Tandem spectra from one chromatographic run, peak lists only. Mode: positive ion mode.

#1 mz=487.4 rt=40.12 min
• 123.1, 21
• 137.0, 22
• 161.0, 23
• 169.1, 22
• 261.1, 9
• 280.3, 20
• 288.2, 22
• 319.3, 23
• 333.4, 14
• 347.2, 18
• 373.2, 6
• 392.9, 14
• 403.2, 19
• 411.1, 15
• 445.3, 14
• 485.3, 39
• 485.4, 22
• 487.3, 17
• 487.4, 100
• 487.5, 8
• 487.5, 11

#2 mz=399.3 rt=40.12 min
• 47.9, 5
• 81.6, 46
• 114.1, 10
• 125.1, 36
• 133.1, 55
• 184.0, 31
• 184.1, 28
• 251.0, 16
• 252.8, 29
• 269.4, 37
• 313.1, 14
• 313.8, 11
• 314.4, 27
• 315.0, 13
• 315.3, 34
• 315.8, 12
• 379.3, 34
• 383.3, 48
• 397.3, 53
• 397.3, 100
• 399.2, 25
• 399.3, 67

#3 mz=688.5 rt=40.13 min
• 91.2, 37
• 97.1, 33
• 118.7, 27
• 135.1, 32
• 184.1, 72
• 242.2, 28
• 374.1, 25
• 483.6, 27
• 503.4, 51
• 547.5, 100
• 549.5, 25
• 551.2, 31
• 553.3, 31
• 591.4, 28
• 617.7, 34
• 684.4, 38
• 685.4, 62
• 685.5, 44
• 685.9, 28
• 686.4, 28
• 686.5, 31
• 688.5, 30

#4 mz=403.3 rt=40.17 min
• 64.1, 47
• 103.3, 5
• 120.1, 33
• 137.1, 31
• 184.1, 33
• 256.2, 32
• 263.2, 25
• 292.0, 22
• 344.6, 41
• 347.5, 24
• 385.1, 42
• 387.2, 27
• 397.9, 14
• 400.3, 29
• 400.4, 32
• 401.2, 26
• 401.3, 12
• 401.4, 18
• 403.0, 7
• 403.3, 100
• 403.3, 23
• 403.4, 6

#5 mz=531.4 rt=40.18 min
• 159.0, 29
• 207.0, 24
• 217.2, 44
• 264.2, 24
• 264.3, 35
• 266.0, 24
• 289.2, 26
• 319.1, 39
• 355.2, 36
• 363.4, 30
• 380.3, 25
• 405.3, 24
• 485.2, 23
• 487.4, 39
• 488.3, 39
• 497.4, 21
• 529.4, 27
• 529.4, 69
• 529.5, 40
• 529.8, 40
• 531.3, 54
• 531.4, 100

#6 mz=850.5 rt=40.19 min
• 127.5, 19
• 147.0, 50
• 151.1, 18
• 162.1, 17
• 163.0, 19
• 184.1, 63
• 299.1, 17
• 463.2, 17
• 576.5, 18
• 667.5, 27
• 668.5, 31
• 673.5, 17
• 676.0, 23
• 706.9, 17
• 782.6, 26
• 784.6, 17
• 791.4, 22
• 804.5, 19
• 830.6, 20
• 848.6, 22
• 848.7, 20
• 850.5, 100

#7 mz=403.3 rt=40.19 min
• 73.6, 14
• 84.7, 13
• 137.0, 14
• 175.1, 5
• 213.3, 15
• 337.2, 8
• 345.1, 14
• 360.5, 14
• 369.8, 14
• 400.3, 11
• 400.3, 16
• 400.4, 13
• 401.2, 3
• 401.3, 6
• 401.3, 14
• 403.3, 100

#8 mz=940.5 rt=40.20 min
• 137.6, 20
• 147.0, 27
• 168.0, 18
• 240.2, 17
• 314.3, 19
• 369.2, 17
• 441.2, 18
• 489.2, 18
• 558.5, 17
• 559.4, 17
• 600.5, 20
• 621.5, 21
• 623.5, 25
• 745.5, 18
• 804.6, 100
• 805.5, 50
• 809.6, 20
• 830.6, 33
• 872.5, 29
• 876.6, 28
• 940.5, 32
• 940.7, 17

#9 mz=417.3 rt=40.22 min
• 107.6, 4
• 117.7, 26
• 172.1, 21
• 187.0, 21
• 195.3, 20
• 212.2, 27
• 212.2, 11
• 236.0, 4
• 349.2, 10
• 349.3, 26
• 352.3, 18
• 356.3, 4
• 394.6, 12
• 406.9, 34
• 413.9, 21
• 415.0, 19
• 415.1, 28
• 415.3, 6
• 417.3, 100
• 417.3, 22

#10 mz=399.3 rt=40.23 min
• 111.1, 41
• 111.7, 34
• 127.5, 26
• 149.8, 22
• 222.1, 34
• 228.9, 41
• 238.6, 28
• 253.3, 21
• 296.1, 5
• 317.5, 27
• 333.3, 41
• 361.3, 10
• 385.2, 29
• 397.3, 37
• 397.3, 26
• 399.1, 25
• 399.2, 23
• 399.3, 41
• 399.3, 100

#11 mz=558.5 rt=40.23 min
• 112.2, 26
• 147.0, 19
• 149.1, 17
• 240.9, 21
• 280.9, 24
• 303.1, 16
• 349.2, 16
• 353.6, 22
• 377.7, 19
• 406.3, 18
• 420.3, 18
• 425.3, 17
• 430.3, 14
• 491.9, 19
• 498.4, 20
• 501.3, 17
• 501.4, 22
• 555.4, 30
• 555.6, 22
• 556.5, 24
• 558.2, 49
• 558.5, 100

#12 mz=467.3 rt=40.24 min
• 139.0, 16
• 215.1, 15
• 266.0, 8
• 286.6, 13
• 295.3, 7
• 331.9, 12
• 350.7, 9
• 352.2, 10
• 372.9, 7
• 403.3, 9
• 405.2, 11
• 407.2, 10
• 448.3, 7
• 455.7, 7
• 456.0, 12
• 465.2, 10
• 465.3, 9
• 465.4, 12
• 467.2, 12
• 467.2, 9
• 467.3, 100
• 467.4, 11

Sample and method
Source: Mus musculus
MS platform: maXis
Study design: Mass spectrometry of mouse samples from a maternal immune stimulation model of autism. Samples cover feces, intestine, cecum, brain and serum, plus plant feed and control runs.
This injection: material: intestine
Project: Autism MIA mouse model 20140808
